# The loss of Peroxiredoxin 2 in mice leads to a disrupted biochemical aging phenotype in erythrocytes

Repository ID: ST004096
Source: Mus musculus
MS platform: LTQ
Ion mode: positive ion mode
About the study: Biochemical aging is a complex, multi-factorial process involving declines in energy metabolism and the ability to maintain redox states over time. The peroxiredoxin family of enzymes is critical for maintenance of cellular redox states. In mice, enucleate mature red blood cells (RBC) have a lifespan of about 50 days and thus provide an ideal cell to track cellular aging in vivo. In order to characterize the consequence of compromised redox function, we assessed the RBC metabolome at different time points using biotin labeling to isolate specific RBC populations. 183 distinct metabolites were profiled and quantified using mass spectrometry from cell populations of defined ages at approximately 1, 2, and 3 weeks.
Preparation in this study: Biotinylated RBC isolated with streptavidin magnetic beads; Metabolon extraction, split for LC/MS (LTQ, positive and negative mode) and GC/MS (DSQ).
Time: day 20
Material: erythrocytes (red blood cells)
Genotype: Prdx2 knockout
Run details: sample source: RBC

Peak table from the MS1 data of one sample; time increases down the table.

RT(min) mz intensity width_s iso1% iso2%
1.42 351.0 1.1e4 2 - -
1.44 322.1 3.0e4 2 32 -
1.44 216.2 1.6e4 8 - -
1.44 162.1 1.5e4 8 - -
1.45 394.4 2.1e4 3 - -
1.45 206.1 1.5e4 8 - -
1.45 166.1 4.6e4 8 - -
1.45 234.0 4.1e4 8 - -
1.45 100.2 3.0e4 20 - -
1.45 329.9 1.7e4 8 - -
1.45 212.0 1.4e4 8 - -
1.45 402.5 1.3e4 3 - -
1.47 121.1 5.8e4 7 - -
1.47 391.0 1.7e4 8 - -
1.48 177.1 2.0e4 9 - -
1.48 256.1 9.9e3 8 - -
1.49 366.2 1.8e4 3 - -
1.49 252.1 9.7e3 2 - -
1.50 241.0 4.0e4 3 - -
1.50 283.0 2.2e4 3 - -
1.50 248.0 2.0e4 3 - -
1.50 250.2 1.8e4 3 - -
1.50 291.0 1.7e4 2 - -
1.50 303.0 1.4e4 3 - -
1.50 277.0 1.4e4 1 - -
1.50 590.0 1.1e4 3 - -
1.50 319.1 9.9e3 3 - -
1.50 447.0 9.8e3 2 33 -
1.51 157.1 4.8e4 30 - -
1.51 530.0 3.0e4 2 21 -
1.51 536.0 2.4e4 2 28 -
1.51 305.1 2.4e4 3 - -
1.51 537.6 2.0e4 2 - -
1.51 304.0 2.0e4 3 - -
1.51 418.5 1.9e4 3 - -
1.51 535.2 1.7e4 1 - -
1.51 350.9 1.5e4 2 - -
1.51 297.1 1.3e4 3 - -
1.51 292.9 1.2e4 2 - -
1.51 403.2 1.1e4 2 - -
